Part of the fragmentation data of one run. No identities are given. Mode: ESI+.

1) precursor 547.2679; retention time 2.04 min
59.0637 1698
146.9834 52
342.3073 63
443.3211 62
487.3086 196
488.2840 213
491.2043 71
547.2688 10000

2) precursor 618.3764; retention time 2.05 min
88.0763 97
88.1137 4038
119.0864 148
263.1287 56
397.1992 89
531.2723 555
616.3940 87
618.3742 10000

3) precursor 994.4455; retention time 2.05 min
321.0236 190
335.1761 232
377.0911 1327
433.1517 10000
489.2139 6855
506.2404 2585
531.2557 132
531.2789 142
546.3515 1515
548.2987 112
865.3001 2197
921.3560 1525
977.4211 2488
994.4471 4043

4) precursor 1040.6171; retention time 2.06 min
184.0734 138
492.3433 272
508.3731 759
509.3777 1112
510.3544 10000
533.2800 145
1040.6160 3149

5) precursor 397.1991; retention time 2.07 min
111.0563 148
113.0572 112
115.0521 451
117.0693 209
119.0862 5527
129.0673 119
133.0692 508
135.0804 579
145.0956 127
151.1469 129
156.0912 175
171.1189 527
173.0964 138
178.1257 140
197.1226 492
207.1030 605
231.0712 426
263.1280 1007
287.1424 178
296.1987 302
335.2899 257
336.9634 129
347.2854 261
352.3170 493
361.3198 267
380.3228 205
380.3366 649
397.1994 10000

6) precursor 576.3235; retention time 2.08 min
88.1138 2532
119.0861 1953
133.0645 425
135.0808 59
235.1482 153
237.1642 69
243.1013 93
263.1278 799
279.1211 51
307.1162 289
397.1998 850
411.1765 481
433.1474 67
531.2734 5015
574.4839 74
576.3242 10000

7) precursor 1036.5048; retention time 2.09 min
119.0858 334
133.0647 114
263.1282 196
307.1180 232
397.1999 605
411.1793 334
506.3588 206
531.2729 10000
547.2709 399
548.2986 4888
1036.5068 2815

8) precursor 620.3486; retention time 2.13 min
86.0974 341
88.0759 140
88.1137 2889
89.1166 992
132.1387 10000
184.0718 271
531.2816 136
533.2745 170
533.2881 131
562.3287 177

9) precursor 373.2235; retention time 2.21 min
59.0598 277
81.0759 259
107.0875 149
110.1060 168
132.1353 147
133.1036 332
175.1403 169
176.1504 170
209.0750 185
246.2272 881
263.2390 1044
264.2396 1989
290.1125 218
295.1950 10000
296.1894 220
313.2010 226
338.2595 143
338.2776 1129
338.2961 264
338.3176 546
355.2162 2468
355.2582 301
355.2832 361
356.1118 452
356.1313 362
356.2241 241
356.2874 1796
373.2263 450

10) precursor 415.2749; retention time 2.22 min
119.0866 240
295.1941 10000
313.2044 399
355.2160 2434
355.2513 245
415.2787 1858

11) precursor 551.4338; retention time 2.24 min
59.0629 148
104.1090 219
119.0852 718
120.0877 406
133.0661 175
184.0733 1088
185.0775 456
235.1429 109
237.1595 352
238.1681 214
279.1215 208
295.1935 7534
297.1313 122
309.1281 205
310.1376 326
313.2119 217
414.1940 301
491.2795 131
506.3504 849
507.3533 299
507.3746 377
521.2660 338
522.2689 375
533.2980 164
533.3807 188
533.4532 637
534.2877 3755
551.4299 10000

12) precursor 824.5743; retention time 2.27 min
104.1075 109
262.0799 59
465.2315 1483
487.2769 1116
524.3594 68
524.3776 137
546.3493 5859
546.4044 66
562.3138 91
568.3292 767
824.5669 10000

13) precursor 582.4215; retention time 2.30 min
104.1084 262
184.0737 1116
506.3606 839
524.3698 10000
582.4240 1388

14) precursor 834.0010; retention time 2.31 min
104.1095 511
487.2855 1427
524.3636 481
524.3788 415
546.3518 8047
547.3622 613
598.2930 364
834.0028 10000

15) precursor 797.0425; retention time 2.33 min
104.1076 278
184.0741 376
487.2764 1251
506.3584 612
524.3688 7271
538.4013 178
546.3516 10000
547.3557 182
626.3090 125
797.0360 3813

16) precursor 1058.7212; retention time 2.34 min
184.0751 65
487.2806 116
506.3568 77
524.3696 1300
525.3770 126
526.3788 99
538.3900 138
546.3525 822
627.4699 84
1047.7277 5322
1048.7363 99
1055.2799 77
1058.7140 10000

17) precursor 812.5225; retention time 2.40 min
104.1085 257
184.0736 231
471.3052 161
487.2844 52
506.3579 436
521.2571 56
524.3701 1223
525.3669 104
528.7069 52
529.3904 54
530.3777 2390
546.3486 517
547.3563 141
550.8296 135
577.2883 115
640.4706 50
657.2518 75
708.4842 75
753.4291 65
754.4131 72
776.4867 63
794.5190 226
809.9064 64
812.5116 10000

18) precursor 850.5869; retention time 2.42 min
104.1064 83
465.2332 1104
487.2776 812
524.3671 142
546.3503 4849
568.3322 610
791.4486 128
850.5834 10000

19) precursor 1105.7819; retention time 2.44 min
104.1079 712
469.3208 1303
482.3188 707
487.2779 1589
523.4316 688
524.3697 2386
525.3694 542
530.3746 1608
531.3812 1906
546.3517 4116
547.3589 1231
617.4711 534
637.3084 1627
638.3029 1004
639.4512 761
655.3344 440
823.5710 617
1043.6404 1388
1045.5430 1667
1045.6377 1076
1047.7126 2468
1047.7592 1216
1069.6207 703
1069.7200 1405
1070.7101 598
1087.6987 566
1088.5414 567
1105.7666 10000

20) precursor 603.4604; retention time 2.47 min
321.2092 8467
323.2756 148
339.2142 151
603.4662 10000

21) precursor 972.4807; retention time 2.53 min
525.1778 239
581.2402 1573
637.3012 10000
638.3095 357
654.3294 3967
655.3319 108
972.4752 3125

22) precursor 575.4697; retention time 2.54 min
123.1229 353
141.0916 377
277.2124 344
279.2255 364
279.2458 399
307.2537 502
387.3504 563
389.3441 2254
403.3593 2075
417.3639 724
417.3887 617
425.3394 1148
441.3715 334
443.3589 937
445.3292 503
447.3516 672
459.3855 409
461.3447 707
461.3672 1292
471.3557 483
475.3600 416
475.3835 520
515.3144 433
515.3373 423
516.3020 506
521.4351 1089
539.4485 1814
557.4514 10000

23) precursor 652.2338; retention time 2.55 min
86.1008 126
184.0711 813
185.0714 208
225.0260 153
322.2204 122
467.3868 147
523.1682 155
579.2177 643
579.2358 368
592.4532 331
635.2854 10000
637.3209 1158
644.2946 345

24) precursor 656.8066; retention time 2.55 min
337.0228 290
339.0317 102
393.0842 255
394.0854 128
469.1184 105
525.1809 740
526.1833 316
527.1822 550
581.2391 3472
582.2439 706
583.2469 2866
584.2479 304
637.3028 10000
638.3080 344
639.3073 8418
640.3145 1192
648.2906 428
654.3280 1573
656.8079 3511

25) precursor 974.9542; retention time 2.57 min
525.1784 153
581.2395 1337
582.2446 195
583.2469 100
637.3030 10000
638.3036 1193
639.3071 799
640.3130 458
641.3086 161
654.3280 2107
655.3331 301
656.3318 179
657.3334 166
659.2843 6777
660.2907 267
966.4427 473
974.9557 7773

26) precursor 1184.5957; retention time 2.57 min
119.0859 256
263.1240 160
307.1175 188
397.1997 533
411.1793 277
531.2716 10000
548.2980 1372
637.3033 379
654.3309 157
1184.5953 4407

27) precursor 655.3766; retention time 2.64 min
337.0229 219
338.0267 121
393.0851 243
394.0892 209
469.1150 121
470.1197 175
525.1784 468
526.1810 906
581.2401 1069
582.2426 2477
636.2631 107
637.3032 579
638.3041 10000
639.3218 171

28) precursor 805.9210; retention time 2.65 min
168.1182 771
169.1267 371
170.1331 248
319.1832 510
525.1804 436
526.1830 491
535.3779 1377
581.2426 5049
582.2400 5742
619.4791 711
637.2889 3906
637.3160 5166
638.3015 3127
654.3220 1948
654.3454 487
655.3397 1279
656.2762 3110
656.8085 976
659.2809 5073
659.3078 2078
660.2693 1957
660.3043 489
769.3680 1057
789.1846 1070
797.3931 5781
797.4226 1075
803.3380 809
805.9218 10000

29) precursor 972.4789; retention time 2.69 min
335.1182 341
335.2231 107
336.1312 309
337.0250 112
525.1863 256
546.3494 122
581.2426 992
637.3029 10000
638.3019 200
654.3313 2812
659.2891 241
660.2884 337
912.4806 108
972.4800 4595

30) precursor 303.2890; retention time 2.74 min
57.0809 2910
59.0656 4069
83.0842 1755
88.1157 904
107.0703 9463
107.0797 3487
109.1033 3018
134.1023 4459
138.9632 4542
142.0859 5738
180.9754 1296
199.0202 1358
220.0978 10000
239.1923 4466
250.1896 7615
268.1668 3154
268.1980 4731
286.1346 3258
286.2075 8145

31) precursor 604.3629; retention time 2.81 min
74.0988 1707
88.1137 170
119.0861 320
133.0634 96
184.0706 200
263.1241 154
307.1117 72
321.2656 118
323.2756 1068
324.2785 1090
397.2000 265
411.1776 83
417.1635 107
427.3081 127
441.3174 123
463.3347 195
531.2756 1143
533.4523 81
544.2607 109
544.3638 480
545.2927 95
546.3316 164
563.3541 125
569.4026 139
569.4656 160
586.4879 106
587.3409 71
604.3627 10000

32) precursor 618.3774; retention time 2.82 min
88.0767 216
88.1136 3093
119.0855 159
337.2325 269
338.2357 292
339.2484 200
340.2539 278
397.2046 132
531.2726 942
560.3768 89
618.3709 10000

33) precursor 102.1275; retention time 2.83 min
58.0686 895
60.0478 6602
60.0848 1620
61.0697 152
72.0836 207
74.0996 591
84.0852 315
102.1299 10000

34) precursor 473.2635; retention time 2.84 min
59.0638 2358
88.1130 103
324.3263 124
430.2870 228
473.2646 10000

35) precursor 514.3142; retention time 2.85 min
57.0746 206
59.0678 179
88.1141 292
100.1139 1060
119.0885 414
132.1414 204
163.1494 305
181.1591 768
199.1679 1321
217.1801 760
227.2008 185
263.2299 344
281.1372 309
415.2126 961
419.3746 168
433.4052 682
443.3924 345
447.3575 347
451.3993 218
455.2691 306
461.3996 712
470.3219 178
479.2999 179
479.3992 643
479.4293 224
497.3387 411
497.4222 1036
514.3141 10000

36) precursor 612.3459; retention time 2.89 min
74.0987 934
123.1182 220
151.1482 220
155.1069 211
171.1003 344
185.1143 308
245.2280 281
261.2198 511
263.2351 629
277.2144 326
279.2312 5518
281.2438 593
295.2222 312
297.2420 3486
315.2529 2988
317.2651 388
375.3633 400
389.3742 223
391.3550 1014
403.3561 362
405.3712 3093
421.3700 213
531.4853 253
541.4589 681
559.4727 3743
577.4802 10000
595.4896 8008
612.3409 7925

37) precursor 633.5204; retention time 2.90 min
59.0631 1528
88.1137 201
102.1288 402
103.0888 394
103.1328 125
229.0064 93
353.2027 384
355.2174 85
433.1468 85
435.1687 338
436.1714 356
491.2070 596
531.2714 99
532.2738 223
533.2861 85
534.2672 81
534.2869 100
546.2919 197
574.3912 103
597.4250 75
615.4257 112
631.3409 98
631.4713 77
633.5171 10000

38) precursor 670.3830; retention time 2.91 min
74.0959 125
88.1125 56
132.1382 5093
132.1667 68
219.1617 235
417.2557 203
433.1689 165
553.2508 435
561.4872 141
597.2730 145
608.2584 147
610.3119 147
634.4382 350
635.5012 250
653.3201 1116
653.5331 254
670.3854 10000

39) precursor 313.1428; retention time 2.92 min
59.0633 597
65.0443 320
88.1180 159
91.0553 6875
95.0871 166
103.0772 230
123.0849 722
123.1175 283
135.0837 197
149.0227 10000
153.1231 280
205.0837 3782
212.1305 330
222.1250 169
225.1283 170
239.0658 700
242.1974 176
277.2058 754
278.2160 1133
281.2529 285
295.2253 681
295.3005 389
296.2269 2081
313.1453 4858

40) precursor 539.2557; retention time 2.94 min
107.0461 431
117.0632 300
119.0848 341
131.0827 596
154.0992 345
159.0786 2925
161.1362 528
175.0185 275
187.1489 285
224.1785 416
231.0730 369
231.0840 316
253.1235 662
282.0434 349
317.1967 371
373.1134 536
392.3682 1855
450.3754 442
479.2050 608
479.2559 1063
483.1884 2135
504.4033 2181
504.4380 468
521.3834 792
522.3248 1110
522.3934 1268
522.4190 4644
539.2493 10000

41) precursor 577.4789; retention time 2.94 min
119.0850 2410
120.0879 918
133.0645 660
134.0710 149
147.1134 156
237.1653 186
263.1234 395
264.1315 231
265.2164 183
279.2413 215
307.1167 197
308.1128 205
391.3489 626
397.1981 540
398.2088 444
405.3559 194
405.3827 399
411.1790 223
412.1764 585
435.1573 495
461.3537 155
531.2736 905
532.2763 10000
533.3920 148
541.4616 702
559.4634 2480
559.4780 939
577.4812 7212

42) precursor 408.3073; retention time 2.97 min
81.0205 788
94.0302 327
136.0737 263
149.0228 964
150.0881 309
164.1057 258
165.1119 215
167.0329 173
178.1212 527
192.1354 499
195.1233 293
206.1523 703
220.1701 657
221.1746 5405
222.1810 494
248.1612 581
249.1743 310
249.2059 182
250.1778 8315
265.3258 156
266.1727 2979
278.2024 192
294.1685 219
362.3032 2238
391.2859 1014
391.3381 289
406.2936 1888
408.3067 10000

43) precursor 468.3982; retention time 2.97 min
88.1132 199
89.0615 506
95.0870 257
109.1060 112
133.0848 166
137.1282 112
177.1119 382
239.1432 370
241.1501 111
249.2709 151
279.2385 120
283.1726 2039
287.2210 243
303.2539 167
307.2628 210
311.2999 127
321.2810 214
387.3527 424
389.3335 331
391.3716 189
397.3446 974
405.3690 2089
415.3537 3716
433.3667 5352
451.3660 2983
451.3818 595
451.4030 243
468.3929 10000

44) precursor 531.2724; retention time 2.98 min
91.0556 77
111.0452 76
117.0714 75
119.0860 5010
129.0567 67
133.0648 1031
135.0816 141
157.1015 55
177.0906 53
217.1237 52
235.1484 252
237.1617 101
243.1007 182
253.1606 52
261.1129 136
263.1270 985
277.1062 82
279.1245 72
307.1161 485
397.2003 993
411.1794 664
529.5722 79
531.2729 10000

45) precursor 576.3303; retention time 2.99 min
119.0852 2332
133.0650 459
235.1442 159
237.1611 151
243.1021 139
263.1260 767
279.1215 115
307.1154 397
397.2030 928
411.1763 498
433.1454 211
434.1485 139
531.2702 10000
541.4611 118
558.4630 749
576.3334 6138

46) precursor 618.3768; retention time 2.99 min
74.0991 57
88.0766 197
88.1135 3037
119.0868 156
133.0665 74
161.1314 144
263.1288 107
283.2534 56
320.2269 107
337.2374 255
338.2360 305
339.2561 74
340.2534 135
397.1964 133
408.3124 54
411.1690 104
435.1679 271
531.2696 1080
531.3137 61
545.2722 148
573.3314 255
616.4149 83
618.3738 10000

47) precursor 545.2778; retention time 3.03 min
59.0607 213
119.0877 418
165.0320 197
183.0407 1028
228.9998 2491
247.1715 125
265.1762 194
273.1845 853
295.2218 799
321.2321 249
326.1613 143
379.1084 916
435.1662 10000
474.4385 1383
485.1871 262
485.2679 131
485.2866 262
527.4142 592
528.4055 410
545.2754 6288

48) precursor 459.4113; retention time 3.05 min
59.0620 408
59.0682 157
74.0983 2548
88.1147 399
201.1607 603
241.1564 495
378.3005 413
413.3327 864
424.3157 219
441.3629 335
442.2579 447
442.3203 447
459.4139 10000

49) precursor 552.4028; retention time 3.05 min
86.0998 57
88.1152 58
104.1024 52
119.0852 515
124.9985 92
142.9378 180
184.0728 3513
415.2454 142
499.4501 92
511.2945 251
516.4510 97
517.4095 109
517.4387 114
534.3782 139
534.4011 97
534.4565 529
535.3409 1361
535.4247 108
552.3985 10000

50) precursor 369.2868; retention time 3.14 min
59.0637 58
324.3249 1189
351.3461 69
369.2877 10000

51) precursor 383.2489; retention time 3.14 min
323.2251 10000
325.2822 138
341.2347 360
383.2518 4507

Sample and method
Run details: run type: pooled QC
Project: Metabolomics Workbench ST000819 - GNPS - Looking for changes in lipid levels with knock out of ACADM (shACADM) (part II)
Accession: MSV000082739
